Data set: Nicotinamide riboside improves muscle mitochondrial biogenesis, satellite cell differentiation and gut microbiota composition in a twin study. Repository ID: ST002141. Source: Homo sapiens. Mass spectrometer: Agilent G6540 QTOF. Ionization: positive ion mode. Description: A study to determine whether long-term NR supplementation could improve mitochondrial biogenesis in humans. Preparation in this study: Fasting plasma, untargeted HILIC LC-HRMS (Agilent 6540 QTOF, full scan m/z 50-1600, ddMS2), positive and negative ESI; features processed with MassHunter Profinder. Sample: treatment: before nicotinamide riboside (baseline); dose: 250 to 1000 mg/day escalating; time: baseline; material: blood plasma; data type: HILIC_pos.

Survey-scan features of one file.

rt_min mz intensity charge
11.87 297.244 4.7e2 -
11.87 369.348 4.5e2 -
11.87 171.102 4.5e2 -
11.87 528.428 3.9e2 -
11.88 227.156 9.6e2 -
11.88 316.321 7.8e2 -
11.88 454.378 6.3e2 -
11.88 213.141 6.0e2 -
11.88 256.177 6.0e2 -
11.88 181.169 5.9e2 -
11.88 352.323 5.8e2 -
11.88 300.202 5.8e2 -
11.88 240.201 5.5e2 -
11.88 230.174 5.3e2 -
11.88 92.934 5.3e2 -
11.88 406.200 4.4e2 -
11.89 243.207 1.0e3 -
11.89 126.110 6.4e2 -
11.89 167.154 5.9e2 -
11.89 566.568 5.3e2 -
11.89 394.316 4.7e2 -
11.89 294.253 4.0e2 -
11.90 214.182 1.0e3 -
11.90 319.283 8.1e2 -
11.90 372.348 5.6e2 -
11.90 311.187 4.5e2 -
11.91 252.207 5.1e2 -
11.91 359.096 4.4e2 -
11.91 149.023 4.0e2 -
11.91 170.153 3.9e2 -
11.92 644.493 9.8e2 -
11.92 150.077 5.2e2 -
11.92 498.399 4.7e2 -
11.92 178.122 4.5e2 -
11.93 542.436 4.4e2 -
11.94 227.173 1.9e3 -
11.94 325.202 7.7e2 -
11.94 484.386 5.3e2 -
11.94 382.327 4.0e2 -
11.94 119.089 4.0e2 -
11.94 228.233 3.8e2 -
11.95 230.178 5.2e2 -
11.95 437.373 4.4e2 -
11.96 193.142 1.0e3 -
11.96 283.176 6.3e2 -
11.96 206.102 4.8e2 -
11.96 520.341 4.7e2 -
11.96 367.375 4.6e2 -
11.97 528.436 5.7e2 -
11.97 300.225 3.9e2 -
11.98 309.297 8.1e2 -
11.98 156.138 6.3e2 -
11.98 484.407 6.1e2 -
11.98 462.323 6.1e2 -
11.98 208.135 4.7e2 -
11.99 206.191 8.0e2 -
11.99 703.538 5.0e2 -
11.99 356.076 4.8e2 -
11.99 200.199 4.4e2 -
11.99 347.310 4.2e2 -
11.99 629.499 4.1e2 -
12.00 343.296 3.8e2 -
12.02 454.372 7.2e2 -
12.02 124.038 5.2e2 -
12.02 240.084 4.5e2 -
12.03 226.123 4.7e2 -
12.04 114.055 1.3e3 -
12.04 185.165 5.8e2 -
12.04 297.241 4.3e2 -
12.05 89.060 4.7e2 -
12.05 170.153 3.8e2 -
12.06 243.134 8.6e2 -
12.06 497.420 8.2e2 -
12.06 198.157 5.9e2 -
12.06 306.281 4.7e2 -
12.06 153.100 3.9e2 -
12.07 223.214 6.5e2 -
12.07 196.151 5.3e2 -
12.07 290.284 5.1e2 -
12.07 313.331 4.8e2 -
12.08 209.163 9.4e2 -
12.08 198.186 6.2e2 -
12.08 176.145 4.9e2 -
12.08 223.990 4.5e2 -
12.08 252.207 3.9e2 -
12.09 200.165 5.6e2 -
12.09 149.023 4.6e2 -
12.09 244.262 4.1e2 -
12.10 688.519 8.6e2 -
12.10 601.476 6.5e2 -
12.10 406.204 4.9e2 -
12.10 364.308 4.9e2 -
12.10 295.223 4.8e2 -
12.10 268.226 4.6e2 -
12.10 272.222 4.2e2 -
12.10 708.506 4.1e2 -
12.10 421.351 3.9e2 -
12.11 396.357 6.4e2 -
12.11 295.231 4.3e2 -
12.11 199.180 4.3e2 -
